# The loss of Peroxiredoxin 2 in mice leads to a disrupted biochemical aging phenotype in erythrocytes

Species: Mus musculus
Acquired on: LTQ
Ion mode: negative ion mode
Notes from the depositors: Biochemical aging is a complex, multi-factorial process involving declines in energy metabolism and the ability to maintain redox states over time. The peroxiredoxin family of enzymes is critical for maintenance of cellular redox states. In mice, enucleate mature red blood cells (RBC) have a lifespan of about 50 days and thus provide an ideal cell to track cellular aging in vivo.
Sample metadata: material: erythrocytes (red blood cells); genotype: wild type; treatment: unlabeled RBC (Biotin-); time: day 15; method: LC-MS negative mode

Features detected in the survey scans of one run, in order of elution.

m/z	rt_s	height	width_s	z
247.2	272	1.7e3	3	-
392.9	272	1.3e3	3	-
599.6	272	1.2e3	5	1
585.5	272	1.1e3	5	-
452.4	272	9.9e2	5	-
350.6	273	1.8e3	5	-
370.9	273	1.7e3	4	-
546.3	273	1.6e3	7	-
435.8	273	1.5e3	4	-
409.6	273	1.3e3	5	-
490.5	273	1.2e3	6	-
488.5	273	1.1e3	4	-
353.5	273	1.1e3	3	-
598.3	273	1.0e3	8	-
329.8	273	2.5e3	3	-
328.7	273	2.3e3	5	-
577.7	273	2.2e3	4	-
352.6	273	1.8e3	3	-
341.3	273	1.7e3	4	-
432.7	273	1.6e3	6	-
412.3	273	1.4e3	5	-
455.7	273	1.3e3	3	-
450.5	273	1.2e3	5	-
462.3	273	1.2e3	5	-
332.7	273	1.2e3	5	-
495.8	273	1.2e3	2	-
474.3	273	1.1e3	8	-
608.2	273	1.0e3	4	-
358.9	274	1.3e3	5	-
268.4	274	1.3e3	6	-
641.1	274	1.2e3	3	-
477.2	274	1.2e3	8	-
406.9	274	1.2e3	3	-
516.6	274	1.0e3	5	-
174.3	274	8.9e3	2	-
270.5	274	2.5e3	3	-
431.6	274	1.6e3	3	-
275.1	274	1.5e3	10	-
446.5	274	1.5e3	10	-
367.5	274	1.5e3	5	-
472.1	274	1.2e3	3	-
404.4	274	1.2e3	5	-
405.5	274	1.2e3	5	-
240.2	274	1.1e3	10	-
491.7	274	1.1e3	6	-
548.2	274	1.0e3	8	-
457.2	275	4.5e3	3	-
273.0	275	2.3e3	18	-
502.3	275	2.1e3	11	-
704.5	275	1.5e3	4	-
542.4	275	1.3e3	7	-
484.9	275	1.3e3	7	-
546.0	275	1.2e3	6	-
415.6	275	1.2e3	4	-
491.0	275	9.8e2	3	-
400.9	275	2.7e3	28	-
303.4	275	1.4e3	6	-
106.0	276	8.3e3	6	-
311.2	276	5.1e3	4	-
239.1	276	4.2e3	3	-
387.7	276	1.3e3	7	-
406.2	276	1.3e3	3	-
544.5	276	1.2e3	4	-
351.1	276	1.2e3	13	-
500.1	276	1.2e3	4	-
408.5	276	1.1e3	3	-
274.4	276	1.1e3	5	-
629.7	276	1.0e3	2	-
586.2	276	9.8e2	5	-
335.8	276	1.9e3	7	-
372.7	276	1.6e3	4	-
344.2	276	1.4e3	11	-
448.5	276	1.3e3	8	-
673.1	277	3.0e3	4	1
242.3	277	2.0e3	4	-
336.8	277	1.5e3	3	-
424.6	277	1.2e3	7	-
481.4	277	1.1e3	6	-
606.2	277	1.1e3	3	-
262.2	277	2.6e3	2	-
345.2	277	1.7e3	15	-
560.3	277	1.2e3	6	-
655.2	277	1.0e3	4	-
517.2	277	1.0e3	4	-
454.3	277	1.5e3	6	-
436.8	277	1.5e3	12	-
384.8	277	1.2e3	10	-
373.0	278	1.9e3	3	-
252.4	278	1.3e3	3	-
338.0	278	1.3e3	4	-
646.2	278	1.3e3	2	-
444.7	278	1.1e3	7	-
432.4	278	1.3e3	3	-
439.5	278	1.2e3	5	-
506.5	278	1.2e3	9	-
645.3	278	1.2e3	3	-
372.1	278	1.1e3	5	-
616.2	278	1.1e3	5	-
872.9	278	9.9e2	2	-
329.4	279	4.2e3	5	-
858.9	279	2.6e3	2	1
461.5	279	2.6e3	3	-
476.1	279	1.9e3	2	-
342.5	279	1.5e3	11	-
582.3	279	1.4e3	4	-
518.5	279	1.3e3	6	-
553.8	279	9.8e2	3	-
583.8	279	9.7e2	2	-
376.9	279	7.4e3	3	1
586.6	279	3.1e3	3	-
246.2	279	2.1e3	6	-
398.8	279	2.0e3	21	-
315.3	279	1.7e3	8	-
482.6	279	1.5e3	4	-
354.5	279	1.4e3	6	-
406.5	279	1.3e3	10	-
546.8	279	1.2e3	2	-
420.8	279	1.2e3	2	-
544.2	279	1.2e3	2	-
474.8	279	1.1e3	10	-
564.7	279	1.0e3	5	-
692.1	279	1.0e3	4	-
346.6	279	9.9e2	2	-
386.6	280	1.8e3	6	-
472.7	280	1.7e3	3	-
459.2	280	1.5e3	1	-
510.4	280	1.2e3	4	-
308.3	280	1.0e3	13	-
338.8	280	1.7e3	11	-
156.2	280	1.5e3	10	-
560.2	280	1.3e3	5	-
442.7	280	1.2e3	15	-
399.5	280	1.2e3	5	-
483.7	280	1.1e3	7	-
266.4	281	6.0e3	4	-
265.3	281	3.0e3	4	-
507.0	281	1.8e3	2	-
462.0	281	1.5e3	3	-
455.7	281	1.2e3	6	-
353.6	281	1.2e3	6	-
520.7	281	1.1e3	3	-
481.9	281	1.1e3	2	-
468.9	281	1.0e3	2	-
490.3	281	9.9e2	4	-
671.3	281	1.5e3	5	1
478.3	281	1.5e3	5	-
363.2	281	1.4e3	6	-
287.5	281	1.3e3	2	-
466.4	281	1.3e3	6	-
818.0	281	1.2e3	4	-
288.9	281	5.7e3	2	1
308.9	281	2.0e3	15	-
396.4	281	2.0e3	3	-
445.1	281	1.8e3	2	-
586.1	281	1.7e3	9	-
458.7	281	1.5e3	5	-
414.3	281	1.2e3	4	-
408.8	281	1.2e3	2	-
304.1	281	1.2e3	5	-
456.5	282	1.6e3	5	-
310.3	282	1.6e3	7	-
593.1	282	1.6e3	3	-
428.6	282	1.5e3	1	-
302.5	282	1.4e3	4	-
288.3	282	1.3e3	3	-
491.8	282	1.2e3	3	-
562.5	282	1.1e3	5	-
517.7	282	1.0e3	4	-
418.4	282	5.8e3	8	-
353.2	282	1.8e3	3	-
217.0	282	1.6e3	4	-
420.2	282	1.6e3	3	-
524.0	283	7.2e3	3	1
330.6	283	4.5e3	7	-
504.3	283	3.1e3	2	-
264.3	283	2.3e3	10	-
475.6	283	1.1e3	4	-
418.0	283	3.3e3	9	-
436.9	283	3.0e3	3	-
287.0	283	2.2e3	6	-
451.2	283	1.4e3	1	-
433.2	283	1.3e3	5	-
394.6	283	1.3e3	11	-
684.8	283	1.1e3	2	-
542.9	283	1.1e3	4	-
381.3	284	1.5e3	7	-
434.5	284	1.4e3	5	-
480.7	284	1.2e3	4	-
412.9	284	1.2e3	7	-
348.1	284	1.2e3	8	-
442.9	284	1.1e3	4	-
291.2	284	9.9e2	10	-
416.1	284	1.5e3	8	-
564.6	284	1.4e3	3	-
395.5	284	1.4e3	8	-
432.7	284	1.0e3	7	-
559.7	284	9.9e2	2	-
502.1	285	2.4e3	2	-
542.0	285	2.2e3	5	-
420.6	285	1.6e3	4	-
339.2	285	1.5e3	12	-
458.1	285	1.2e3	6	-
542.3	285	3.0e3	5	-
436.5	285	2.5e3	2	-
591.9	285	2.3e3	7	-
324.4	285	1.6e3	2	-
429.8	285	1.5e3	2	-
454.3	285	1.3e3	5	-
351.0	285	1.2e3	5	-
340.4	285	1.1e3	8	-
407.3	285	1.1e3	4	-
790.7	285	1.0e3	4	-
616.4	285	9.8e2	2	-
522.6	286	1.7e3	1	-
272.2	286	1.5e3	3	-
643.2	286	1.2e3	1	-
457.1	286	1.0e3	4	-
687.2	286	1.0e3	8	-
316.7	286	2.8e3	5	-
392.6	286	1.9e3	17	-
517.9	286	1.3e3	5	-
224.2	286	1.2e3	15	-
388.6	286	1.2e3	5	-
397.2	286	1.1e3	6	-
468.1	286	1.1e3	4	-
532.2	286	1.0e3	6	-
428.9	286	2.1e3	5	-
417.2	286	2.1e3	5	-
326.3	286	1.6e3	15	-
378.3	286	1.6e3	3	-
358.9	286	1.2e3	2	-
403.2	286	1.2e3	5	-
560.3	286	1.1e3	6	-
595.1	286	1.0e3	7	-
375.4	286	1.0e3	2	-
400.1	286	9.9e2	3	-
111.2	287	3.1e3	4	-
252.1	287	2.5e3	2	-
250.2	287	2.3e3	6	-
378.7	287	1.9e3	3	-
264.6	287	1.6e3	5	-
438.9	287	1.3e3	8	-
368.5	287	1.2e3	7	-
351.5	287	1.1e3	5	-
465.9	287	1.1e3	7	-
535.5	287	1.0e3	11	-
336.8	287	9.9e2	6	-
373.3	287	2.3e3	13	-
310.2	287	1.9e3	3	-
434.1	287	1.5e3	3	-
463.6	287	1.4e3	3	-
437.8	287	1.3e3	8	-
520.2	287	1.2e3	2	-
529.6	287	1.1e3	5	-
547.3	287	1.1e3	5	-
399.5	287	1.1e3	3	-
393.9	287	1.0e3	5	-
341.0	288	1.8e3	2	-
455.1	288	1.1e3	6	-
524.4	288	2.9e3	4	-
170.2	288	2.6e3	17	-
374.6	288	1.9e3	3	-
355.5	288	1.4e3	2	-
344.9	288	1.3e3	3	-
859.0	289	2.3e3	3	1
395.9	289	2.0e3	8	-
546.3	289	1.6e3	4	-
395.0	289	1.4e3	1	-
287.4	289	1.2e3	4	-
555.0	289	9.8e2	5	-
379.9	289	5.7e3	2	1
381.9	289	5.0e3	3	-
441.6	289	3.4e3	2	-
443.6	289	2.3e3	2	-
460.7	289	2.2e3	11	1
442.8	289	2.1e3	4	-
348.4	289	2.1e3	10	-
478.6	289	2.0e3	4	-
302.5	289	1.4e3	3	-
384.9	289	1.3e3	10	-
260.3	289	1.3e3	4	-
481.4	289	1.2e3	1	-
562.0	289	1.2e3	3	-
405.7	289	1.2e3	4	-
482.6	289	1.1e3	1	-
453.5	289	9.7e2	8	-
406.7	290	1.1e3	6	-
508.3	290	1.1e3	2	-
614.4	290	1.0e3	6	-
413.5	290	1.5e3	3	-
430.9	290	1.4e3	3	-
458.9	290	1.3e3	4	-
480.0	290	1.3e3	12	-
274.3	290	1.2e3	6	-
494.9	290	1.1e3	5	-
651.7	290	1.1e3	5	-
670.9	290	1.0e3	3	-
374.9	290	1.0e3	3	-
298.4	291	3.9e3	3	-
407.8	291	2.1e3	5	1
501.9	291	2.1e3	7	-
500.7	291	1.6e3	8	-
468.5	291	1.5e3	4	-
521.8	291	1.2e3	5	-
471.5	291	1.1e3	3	-
365.7	291	1.1e3	13	-
322.7	291	9.7e2	8	-
266.4	291	5.8e3	2	-
414.8	291	1.9e3	5	-
597.4	291	1.4e3	2	-
427.8	291	1.2e3	4	-
350.4	291	1.1e3	4	-
873.0	291	1.1e3	2	-
452.5	291	1.1e3	8	-
512.7	291	1.0e3	5	-
465.9	291	9.8e2	5	-
356.6	291	4.7e3	32	-
372.7	291	2.4e3	14	-
454.9	291	1.8e3	4	-
482.9	291	1.3e3	2	-
522.9	291	1.2e3	5	-
477.3	291	1.2e3	4	-
375.6	291	1.1e3	4	-
410.8	291	1.1e3	11	-
708.3	291	1.0e3	2	-
342.5	292	5.1e3	3	-
238.2	292	4.1e3	2	-
429.7	292	1.6e3	2	-
523.9	292	1.4e3	2	-
524.7	292	1.2e3	3	-
344.5	292	8.8e3	2	-
343.5	292	6.8e3	3	-
341.4	292	4.2e3	2	-
332.4	292	2.9e3	3	-
417.2	292	2.7e3	2	-
335.4	292	2.3e3	5	-
338.5	292	2.1e3	4	-
402.9	292	1.8e3	4	-
456.6	292	1.6e3	7	-
366.3	292	1.5e3	2	-
355.1	292	1.4e3	5	-
446.6	292	1.2e3	4	-
570.9	292	1.1e3	8	-
278.2	293	3.9e3	7	-
502.5	293	1.7e3	6	-
323.3	293	1.6e3	4	-
386.7	293	1.5e3	9	-
475.9	293	1.5e3	2	-
543.0	293	1.4e3	3	-
336.8	293	1.2e3	3	-
459.4	293	1.2e3	3	-
517.3	293	1.2e3	3	-
387.8	293	1.2e3	4	-
630.3	293	1.1e3	5	-
623.3	293	9.8e2	2	-
228.3	293	3.6e3	3	-
324.3	293	1.7e3	2	-
273.1	293	1.6e3	7	-
352.5	293	1.6e3	6	-
546.6	293	1.5e3	3	-
434.6	293	1.1e3	6	-
584.2	293	1.1e3	4	-
476.6	294	1.6e3	4	-
234.2	294	1.4e3	6	-
351.9	294	1.2e3	2	-
511.5	294	1.1e3	5	-
302.3	294	1.1e3	4	-
439.9	294	2.6e3	4	-
363.0	294	1.9e3	2	-
377.2	294	1.2e3	11	-
421.2	294	1.0e3	4	-
361.7	295	3.1e3	3	-
446.5	295	2.1e3	4	-
350.7	295	1.9e3	4	-
471.2	295	1.0e3	5	-
417.9	295	4.4e3	5	-
316.5	295	4.2e3	15	-
524.4	295	3.2e3	5	-
435.3	295	2.6e3	4	-
500.1	295	2.5e3	2	-
396.6	295	2.3e3	8	-
371.5	295	2.1e3	3	-
351.3	295	1.8e3	3	-
386.0	295	1.6e3	2	-
291.1	295	1.4e3	4	-
666.2	295	1.4e3	10	-
426.7	295	1.3e3	3	-
552.2	295	1.2e3	3	-
702.1	295	1.1e3	2	-
369.2	295	1.0e3	6	-
312.5	295	4.8e3	15	-
268.4	295	4.6e3	2	-
542.3	295	4.3e3	3	-
301.2	295	3.3e3	7	-
613.1	295	3.2e3	4	-
245.0	295	3.2e3	7	-
357.6	295	3.1e3	4	-
669.3	295	2.7e3	2	-
611.6	295	2.5e3	3	-
651.3	295	2.5e3	3	-
